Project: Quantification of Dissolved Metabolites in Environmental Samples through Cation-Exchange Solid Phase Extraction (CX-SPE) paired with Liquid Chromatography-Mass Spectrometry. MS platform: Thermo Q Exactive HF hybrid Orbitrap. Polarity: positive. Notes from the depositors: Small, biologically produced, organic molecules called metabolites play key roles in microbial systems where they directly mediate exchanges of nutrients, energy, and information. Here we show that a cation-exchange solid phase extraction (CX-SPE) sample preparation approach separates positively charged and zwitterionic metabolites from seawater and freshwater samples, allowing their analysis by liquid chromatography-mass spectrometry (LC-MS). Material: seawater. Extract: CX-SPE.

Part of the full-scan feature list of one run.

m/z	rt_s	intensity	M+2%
489.011	337	7.4e4	-
225.123	337	5.6e4	-
401.248	337	5.0e4	-
335.029	337	4.7e4	-
240.142	337	3.4e4	-
216.095	337	3.1e4	-
124.112	337	2.5e4	-
388.196	337	2.4e4	-
167.118	337	2.4e4	-
340.123	337	2.3e4	-
109.102	337	2.3e4	-
179.118	337	2.2e4	-
286.202	337	2.0e4	-
119.086	337	1.8e4	-
208.097	337	1.8e4	-
313.176	338	1.3e5	-
223.977	338	9.0e4	-
297.160	338	3.9e4	-
573.988	338	3.6e4	-
420.006	338	3.2e4	-
532.440	338	3.1e4	-
84.045	338	3.0e4	-
310.311	338	2.9e4	-
315.301	338	2.9e4	-
149.060	338	2.9e4	-
572.632	338	2.8e4	-
236.082	338	2.7e4	-
210.185	338	2.1e4	-
194.129	338	2.1e4	-
255.207	338	2.1e4	-
785.075	338	2.0e4	-
196.097	338	1.7e4	-
277.199	339	4.8e4	-
277.922	339	4.5e4	-
234.185	339	2.7e4	-
300.145	339	2.2e4	-
184.170	339	2.0e4	-
96.058	339	1.8e4	-
144.077	340	6.7e4	-
148.112	340	2.1e4	-
212.164	340	2.0e4	-
192.945	341	8.7e4	-
424.599	341	4.0e4	-
246.134	341	3.2e4	-
207.124	341	2.9e4	-
328.202	341	2.6e4	-
620.944	341	2.3e4	-
283.165	341	2.3e4	-
289.140	341	2.3e4	-
220.169	341	2.2e4	-
179.064	341	2.2e4	-
183.102	341	1.9e4	-
383.400	341	1.9e4	-
193.134	342	8.1e4	-
98.057	342	3.0e4	-
105.045	343	1.1e5	-
118.117	343	4.9e4	-
700.098	343	4.7e4	-
211.294	343	3.8e4	-
195.088	343	3.4e4	-
314.180	343	3.4e4	-
258.156	343	3.3e4	-
172.097	343	2.3e4	-
406.223	343	1.8e4	-
224.128	343	1.7e4	-
148.993	344	6.0e4	-
336.326	344	4.6e4	-
105.034	344	2.5e4	-
178.986	344	2.4e4	-
134.071	344	2.4e4	-
120.081	345	1.3e5	-
292.014	345	7.5e4	-
353.207	345	5.1e4	-
123.941	345	4.7e4	-
382.110	345	4.1e4	-
213.160	345	3.8e4	-
79.042	345	3.1e4	-
251.985	345	2.6e4	-
103.062	345	2.6e4	-
244.118	345	2.6e4	-
222.113	345	1.9e4	-
504.984	345	1.8e4	-
425.101	345	1.7e4	-
331.187	345	1.7e4	-
174.113	345	1.7e4	-
365.207	346	1.2e5	-
251.991	346	7.7e4	-
158.081	346	4.4e4	-
362.900	346	3.3e4	-
105.074	346	2.9e4	-
321.051	346	2.7e4	-
113.060	346	2.7e4	-
218.211	346	2.6e4	-
161.096	346	2.5e4	-
268.155	346	2.4e4	-
108.081	346	2.2e4	-
152.071	346	2.1e4	-
235.075	346	1.9e4	-
108.045	346	1.8e4	-
216.124	346	1.7e4	-
193.095	347	7.7e4	-
343.295	347	6.6e4	-
98.985	347	6.5e4	-
145.097	347	5.4e4	-
134.090	347	4.4e4	-
132.066	347	3.7e4	-
198.112	347	3.5e4	-
131.082	347	3.5e4	-
158.118	347	2.8e4	-
86.097	347	2.8e4	-
164.119	347	2.2e4	-
124.112	347	2.0e4	-
173.092	348	1.1e5	-
127.125	348	4.6e4	-
173.130	348	4.0e4	-
331.202	348	3.3e4	-
140.107	348	2.8e4	-
136.076	348	2.2e4	-
61.062	348	2.0e4	-
357.155	348	1.0e5	-
135.097	348	1.0e5	-
298.176	348	4.2e4	-
288.144	348	3.5e4	-
512.504	348	3.1e4	-
93.034	348	3.1e4	-
302.139	348	2.4e4	-
164.082	348	2.2e4	-
406.041	348	2.2e4	-
410.184	348	2.2e4	-
136.022	349	7.2e4	-
107.050	349	3.6e4	-
382.201	349	3.3e4	-
126.077	349	3.0e4	-
202.108	349	2.4e4	-
226.053	349	2.3e4	-
100.087	349	1.8e4	-
472.021	350	3.2e4	-
167.082	350	3.1e4	-
540.535	350	3.1e4	-
590.063	350	2.7e4	-
175.098	350	2.7e4	-
240.232	350	2.6e4	-
252.048	350	2.5e4	-
168.065	350	2.5e4	-
245.113	350	2.4e4	-
149.013	350	2.2e4	-
406.203	350	2.1e4	-
432.238	351	5.5e4	-
227.258	351	4.0e4	-
722.510	351	3.6e4	-
151.091	351	3.2e4	-
155.081	351	2.7e4	-
226.122	351	2.6e4	-
371.327	351	2.4e4	-
391.190	351	2.3e4	-
506.206	352	4.2e4	-
411.260	352	3.1e4	-
452.322	352	2.9e4	-
88.022	352	2.3e4	-
105.045	353	9.7e4	-
369.101	353	1.7e4	-
229.199	354	3.2e4	-
141.640	354	2.7e4	-
445.383	355	5.6e4	-
394.234	355	4.9e4	-
146.118	355	4.0e4	-
198.120	355	3.0e4	-
150.113	355	2.9e4	-
96.058	355	2.8e4	-
422.202	355	2.6e4	-
329.171	355	2.6e4	-
366.211	355	2.3e4	-
435.087	356	7.6e4	-
474.268	356	5.9e4	-
126.077	356	2.9e4	-
393.290	356	2.6e4	-
318.300	356	2.2e4	-
167.118	356	2.1e4	-
398.994	356	1.7e4	-
94.053	356	1.7e4	-
84.064	357	9.7e4	-
460.269	357	5.4e4	-
613.246	357	4.2e4	-
668.156	357	4.0e4	-
371.229	357	3.0e4	-
224.100	357	2.9e4	-
139.098	357	2.9e4	-
195.113	357	2.8e4	-
227.184	357	2.5e4	-
420.121	358	1.3e5	-
372.961	358	3.4e4	-
410.184	358	3.0e4	-
123.081	358	2.9e4	-
451.116	358	2.7e4	-
154.098	358	2.3e4	-
131.162	358	2.0e4	-
352.162	359	5.8e4	-
98.061	359	3.3e4	-
80.050	360	9.6e4	-
457.069	360	7.4e4	-
